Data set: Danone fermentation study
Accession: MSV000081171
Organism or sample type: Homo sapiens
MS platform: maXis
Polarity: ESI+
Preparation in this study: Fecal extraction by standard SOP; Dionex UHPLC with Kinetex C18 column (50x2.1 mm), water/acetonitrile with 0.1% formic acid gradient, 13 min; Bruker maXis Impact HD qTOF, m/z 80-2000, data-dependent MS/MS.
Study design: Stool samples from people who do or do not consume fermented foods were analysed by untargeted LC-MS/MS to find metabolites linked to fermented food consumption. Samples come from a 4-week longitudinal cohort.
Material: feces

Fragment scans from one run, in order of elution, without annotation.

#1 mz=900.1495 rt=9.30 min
87.0442	27
226.9518	100
352.8041	27
362.9240	24
420.8791	26
430.9212	25
872.6060	31
880.2748	32
880.6165	25
900.1432	41

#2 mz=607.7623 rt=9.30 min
117.0904	95
200.9507	65
215.1449	86
226.9495	71
247.8287	73
409.2678	62
445.2774	73
510.3194	58
604.4084	86
605.3668	100

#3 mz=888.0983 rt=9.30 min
117.0902	11
226.9480	28
244.1702	14
331.2459	10
719.8478	9
841.5828	9
865.0783	15
886.1141	11
886.5961	60
888.1023	100

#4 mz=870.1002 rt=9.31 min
87.0440	54
226.9521	73
566.8826	25
820.5593	22
826.5684	24
849.5787	100
850.0778	69
850.5826	56
851.0726	31
870.1047	81

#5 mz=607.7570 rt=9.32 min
81.0320	100
157.1024	57
199.0580	34
200.9396	41
336.8029	40
561.3588	43
564.6432	46
603.8348	44
604.3961	63
605.3843	66

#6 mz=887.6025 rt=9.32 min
158.9639	13
216.9226	12
226.9499	30
244.1707	10
362.9299	12
389.2572	11
864.6054	11
866.0911	10
885.1374	13
887.6080	100

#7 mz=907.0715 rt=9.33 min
226.9498	7
872.5748	23
873.0745	13
873.5769	9
874.0803	7
902.6257	49
903.1247	100
903.6276	63
904.1297	34
904.6372	9

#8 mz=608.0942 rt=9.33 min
81.0325	100
157.1019	55
158.9666	55
184.8848	53
186.1217	78
200.9477	49
383.2651	51
563.3696	42
572.9405	48
606.4378	54

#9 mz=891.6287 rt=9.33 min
157.1015	10
158.9642	16
226.9484	43
255.1565	10
362.9389	9
887.5984	100
888.1016	66
888.5988	68
889.1083	13
889.6029	10

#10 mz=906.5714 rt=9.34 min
226.9524	8
849.5634	3
872.5781	17
873.0739	11
873.5798	7
902.6247	74
903.1257	100
903.6274	62
904.1299	27
904.6210	7

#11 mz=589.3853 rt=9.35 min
90.9768	8
158.9651	9
184.8837	7
216.9199	6
226.9513	24
252.8696	9
261.1714	6
587.4856	14
587.5493	100
589.3772	50

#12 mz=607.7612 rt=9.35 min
99.0662	46
107.9664	57
117.0904	70
226.9500	66
247.8433	48
267.1812	61
337.1104	42
496.3419	53
604.4139	87
605.4122	100

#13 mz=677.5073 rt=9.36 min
131.1112	14
184.8857	18
226.9533	35
337.1065	42
365.1294	48
366.1398	31
435.2760	17
675.4465	22
675.9536	31
677.5132	100

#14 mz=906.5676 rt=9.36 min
226.9486	6
872.5822	15
873.0830	11
873.5843	7
902.1206	6
902.6240	98
903.1287	100
903.6307	52
904.1294	26
904.6226	7

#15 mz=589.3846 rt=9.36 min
158.9665	9
184.8874	7
218.9210	15
226.9488	16
252.8743	13
352.9024	7
587.4007	7
587.4827	13
587.5500	100
589.3792	48

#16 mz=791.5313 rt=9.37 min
158.9594	23
184.8877	23
226.9541	46
252.8749	21
253.8744	16
756.4906	21
764.8644	20
788.0488	18
789.5762	14
791.5331	100

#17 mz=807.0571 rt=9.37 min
184.8936	11
226.9513	28
362.9201	23
430.9164	14
783.1939	25
783.5428	15
783.8650	20
803.5850	11
805.5381	39
807.0630	100

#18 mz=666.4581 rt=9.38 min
90.9767	17
158.9642	22
226.9503	100
227.9527	15
362.9288	56
430.9086	15
609.7397	15
663.4595	12
664.4639	29
666.4556	47

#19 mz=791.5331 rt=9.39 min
90.9753	7
158.9616	7
216.9244	20
226.9504	8
488.8665	8
747.4821	10
764.8548	12
789.0465	18
789.5673	16
791.5319	100

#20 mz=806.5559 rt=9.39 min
226.9502	28
362.9303	8
430.9100	8
498.8991	8
788.0352	5
802.5515	5
803.1795	5
803.5520	5
803.7812	5
806.5549	100

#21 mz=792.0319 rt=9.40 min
216.9223	7
226.9530	15
488.8705	7
765.5319	5
769.0222	11
788.5355	5
789.0516	10
789.5511	5
790.0486	5
792.0298	100

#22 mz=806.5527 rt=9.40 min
158.9608	8
226.9507	50
404.2532	5
430.9152	12
498.8930	16
764.1946	8
782.8525	7
802.8743	11
804.5762	6
806.5507	100

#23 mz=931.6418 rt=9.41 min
158.9655	13
216.9198	16
226.9496	31
362.9318	22
587.5388	15
880.6037	16
902.6223	37
903.1101	25
904.1161	16
931.6402	100

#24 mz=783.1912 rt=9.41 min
226.8944	24
226.9520	84
707.4584	25
764.1919	39
764.5308	33
764.8774	36
779.5061	31
780.5114	36
781.5225	30
783.1860	100

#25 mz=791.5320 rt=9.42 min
157.1209	5
218.9228	4
226.9518	18
362.9230	4
488.8764	5
764.8593	9
768.5259	5
789.0607	8
789.5528	10
791.5322	100

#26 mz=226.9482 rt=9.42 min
90.9760	100
158.9626	47
226.9493	4

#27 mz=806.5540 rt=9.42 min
158.9599	10
226.9478	30
227.9498	6
294.9384	6
362.9299	11
430.9128	6
498.8935	12
804.0605	6
804.5717	7
806.5555	100

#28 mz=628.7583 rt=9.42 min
90.9727	5
158.9648	13
184.8903	7
226.9493	17
320.8734	5
467.2607	5
557.5625	4
625.3325	4
626.4223	7
628.7612	100

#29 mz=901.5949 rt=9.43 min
158.9642	6
226.9507	17
362.9269	8
430.9165	9
878.5966	8
879.0955	7
880.6147	9
880.9370	6
899.6198	10
901.6011	100

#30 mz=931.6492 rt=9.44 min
90.9753	6
158.9644	8
216.9201	6
226.9502	27
252.8798	5
901.6028	16
902.1073	13
903.1003	5
929.6650	9
931.6462	100
